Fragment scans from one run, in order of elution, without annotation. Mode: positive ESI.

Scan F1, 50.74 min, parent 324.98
- Tall: 309.9616

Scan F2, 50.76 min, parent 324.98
- Tall: 307.2681 280.2861 279.1223
- Medium: 308.0908 293.2222 269.2273 267.3272 265.2193 255.2445 239.2712 226.1932 205.2146 195.0810 185.1734 181.1432 179.1477 151.1919 139.1665 137.1566 125.1328 111.1506 95.1237
- Short: 283.2797 227.2384 121.0677

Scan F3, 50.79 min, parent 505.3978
- Tall: 488.5565 487.5010
- Medium: 497.5342 475.5654 469.5123 460.5363 449.3662 448.6998 447.5364 445.5380 432.5229 389.4377 337.3483 270.2433
- Short: 251.8455 209.1508 149.1540

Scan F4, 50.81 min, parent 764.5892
- Tall: 706.6105 623.5471 579.5741 184.0537
- Medium: 578.5808 577.5689

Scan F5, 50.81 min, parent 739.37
- Tall: 184.0730
- Medium: 648.4233 185.0764 155.0102
- Short: 598.4910 211.0362

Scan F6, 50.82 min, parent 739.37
- Tall: 722.3801
- Medium: 648.5150 598.6466 184.0555

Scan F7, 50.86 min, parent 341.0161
- Tall: 325.9831 324.9431 323.1705 285.2948
- Medium: 299.2130 281.3187 267.2878 97.0797
- Short: 137.1281

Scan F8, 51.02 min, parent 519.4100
- Tall: 501.5167
- Medium: 502.4492 483.4375 473.4876 463.4439 461.5342 459.5286

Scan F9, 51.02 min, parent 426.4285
- Tall: 426.4300 408.4188 396.4186 384.3827
- Medium: 146.0803
- Short: 356.3830

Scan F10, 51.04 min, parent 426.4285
- Tall: 409.4023 408.4156 396.4867 384.4286
- Medium: 380.4597 146.0600

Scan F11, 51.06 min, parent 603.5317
- Tall: 585.5620 321.3015 265.2383
- Medium: 547.4190 529.5777 341.3995 339.3806 247.2463 149.0828
- Short: 586.5596 163.1691 151.1573 135.1098

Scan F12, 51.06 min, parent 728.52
- Tall: 545.4515 523.4702 146.9813
- Medium: 669.4412 184.0728
- Short: 441.2362

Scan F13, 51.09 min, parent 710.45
- Tall: 186.0771 185.0764 184.0728
- Medium: 187.0810

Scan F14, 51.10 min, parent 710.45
- Tall: 647.5867 186.0635 185.1021 184.0497
- Medium: 693.6059 692.7932 664.6756 654.5610 651.5830 187.1156
- Short: 666.6293 652.6387 188.1144

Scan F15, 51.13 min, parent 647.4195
- Tall: 647.4203 591.3581 535.2956
- Medium: 479.2332

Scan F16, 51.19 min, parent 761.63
- Tall: 743.7764 703.6628 620.6631 576.5429 184.0329
- Medium: 744.7534 702.5638 577.6095 185.1263
- Short: 752.9983 483.4769 283.3045

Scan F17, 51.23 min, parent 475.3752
- Tall: 457.4586 419.2667 335.2787 321.2047 317.1581 307.1443 303.1345 289.0910 169.1342 155.1627 141.0600 99.1160 85.1111
- Medium: 458.3135 417.4050 363.1982 349.2763 149.0213 83.0920
- Short: 405.4231

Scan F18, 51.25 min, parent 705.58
- Tall: 185.0763 184.0728
- Medium: 186.0771

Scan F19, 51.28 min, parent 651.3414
- Tall: 634.2817 595.3994 321.9989 295.2752
- Medium: 632.7889 594.5260 277.3279

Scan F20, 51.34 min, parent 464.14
- Tall: 431.0862 361.0251 343.0148
- Medium: 435.8340 370.6504 360.0282 359.0279 342.0181 341.0159 196.1703 184.0731 151.0412 149.0447 141.1076 109.1006 93.8932

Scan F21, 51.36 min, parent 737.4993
- Tall: 185.0760 184.0728
- Medium: 656.0505 586.6556 520.3706 460.9326 450.9756 352.9225 186.0765
- Short: 544.0912 289.9670 266.1877 229.8701 190.8854

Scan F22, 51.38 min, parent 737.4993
- Tall: 679.6339 552.6103 184.0579
- Medium: 720.7545 719.5928 708.0123 678.6274 661.7214 639.5686 610.1862 608.7453 596.6332 551.5864 483.4363 450.4324 226.2499
- Short: 681.6030 623.0204

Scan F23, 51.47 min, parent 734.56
- Tall: 185.0649 184.0767
- Medium: 186.0604

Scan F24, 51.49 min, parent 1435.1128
- Tall: 915.7522 732.6854 703.6669
- Medium: 914.9265 746.6711 731.8798
- Short: 913.8947 730.6622 704.6544

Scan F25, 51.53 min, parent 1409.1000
- Tall: 889.6631 706.5752 703.5919
- Medium: 888.9180 887.7476 886.6482 720.5745 705.7598 704.6289

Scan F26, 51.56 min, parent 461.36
- Tall: 445.1195 303.1905 289.2388
- Medium: 321.1658 307.2550 155.1440 149.0646
- Short: 195.0935

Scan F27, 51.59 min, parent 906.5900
- Tall: 889.8160 888.8810 871.8312 848.7161 776.6979 613.6800 297.3271 269.1587
- Medium: 885.1644 876.8165 850.2499 846.7089 821.6801 794.6743 791.8735 726.5265 706.5905 649.7567 631.5442 629.5917 608.6053 542.3820 494.3562 424.5123 383.1147 354.7256 279.1559 255.3015

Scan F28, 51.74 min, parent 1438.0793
- Tall: 732.5610 706.5458
- Medium: 1378.9866 915.6691 889.5909 746.5817 733.4852 720.5684 707.4955

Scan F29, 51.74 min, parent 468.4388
- Tall: 368.3512 311.2935
- Medium: 468.4401 328.3202 102.0908
- Short: 123.1164

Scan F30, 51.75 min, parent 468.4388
- Tall: 368.3251
- Medium: 450.3058 412.3706 328.3197 311.3329

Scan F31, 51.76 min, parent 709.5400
- Tall: 186.0771 185.0765 184.0729

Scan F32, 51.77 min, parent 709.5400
- Tall: 186.0704 185.0611 184.0799

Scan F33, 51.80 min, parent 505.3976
- Tall: 467.2921 458.4504 421.3964 392.4209 306.9452 290.1557 181.2138 163.1474 123.1168 109.1002 97.1009

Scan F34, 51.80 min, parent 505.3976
- Tall: 488.4790 487.4795
- Medium: 469.4447 463.5018 449.4228 392.4654 298.3594 270.3138
- Short: 474.9651 473.5733 461.6771

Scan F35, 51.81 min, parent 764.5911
- Tall: 706.6379 623.5774 579.6100 184.0725
- Short: 578.6069

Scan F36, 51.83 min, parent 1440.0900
- Tall: 734.5951 733.6233 732.6771 707.6139 706.6405
- Medium: 1380.0050 916.7040 890.6970 747.6395 746.6191 721.6218 720.6464 708.6011
- Short: 915.6720 889.6818

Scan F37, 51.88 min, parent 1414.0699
- Tall: 708.5157 707.5697 706.6849
- Medium: 890.7070 721.6470 720.6578
- Short: 889.7566

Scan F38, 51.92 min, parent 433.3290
- Tall: 415.4724 307.2393 293.1942 289.0948 275.1220 149.0249 141.1112 127.1049
- Medium: 414.5009 377.3372 321.0809
- Short: 205.2126 191.2421

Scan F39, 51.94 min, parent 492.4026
- Tall: 264.2679 236.2367
- Medium: 364.3928 282.2782 252.2677 123.1165 109.1008 95.0849
- Short: 111.1160 97.1004

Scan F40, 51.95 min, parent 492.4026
- Tall: 474.4492 447.2901 264.2523
- Medium: 475.4247 462.4826 364.4464 236.2755
- Short: 434.4931 282.2960

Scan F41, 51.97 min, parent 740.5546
- Tall: 723.2813 599.5459 184.0576

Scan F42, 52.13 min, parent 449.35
- Tall: 431.4405 309.2138 308.2072 291.1739 290.1909 289.2041 142.1475 141.1497
- Medium: 432.3111 413.5056 393.4560 391.3654 307.2310 165.1379 151.0812 143.1100 123.1024 99.0987
- Short: 433.2248 407.4894 207.2097 179.2244 155.1548 149.0767

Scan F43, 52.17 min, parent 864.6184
- Tall: 184.0728
- Medium: 679.5593 207.9975 185.0766

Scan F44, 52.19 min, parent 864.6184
- Tall: 733.5633 679.5848
- Medium: 846.7622 806.6087 732.5125 540.6440

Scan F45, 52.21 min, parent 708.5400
- Tall: 185.0763 184.0728
- Medium: 186.0770

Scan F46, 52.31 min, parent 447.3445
- Tall: 307.1501 289.0870 141.1242 85.0803
- Medium: 148.9884 99.0831

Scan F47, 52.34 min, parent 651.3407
- Tall: 634.1994 322.0100 295.2895
- Medium: 595.3969

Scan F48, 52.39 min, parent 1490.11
- Tall: 758.5582 732.5941
- Medium: 1431.0133 941.6095 772.5750 746.6057
- Short: 915.6348

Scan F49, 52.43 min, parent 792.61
- Tall: 734.5743 607.5704 184.0575
- Medium: 733.5733 651.5553 606.5811 605.5348
- Short: 774.5157

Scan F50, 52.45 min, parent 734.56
- Tall: 185.0584 184.0652
- Medium: 186.0674

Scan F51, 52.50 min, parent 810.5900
- Tall: 184.0508
- Medium: 792.8146 723.5795 625.6474 283.2987 262.0486 186.0634 185.0505
- Short: 603.7133 207.9645

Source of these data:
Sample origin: Homo sapiens
MS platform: LTQ Orbitrap Velos
This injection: material: primary human microvascular endothelial cells; method: lipidomics, positive mode, HSS T3 column, LTQ Orbitrap Velos; time: 24 h; treatment: icMERS-CoV infection; extract: MPLEx chloroform phase (lipids)
Project: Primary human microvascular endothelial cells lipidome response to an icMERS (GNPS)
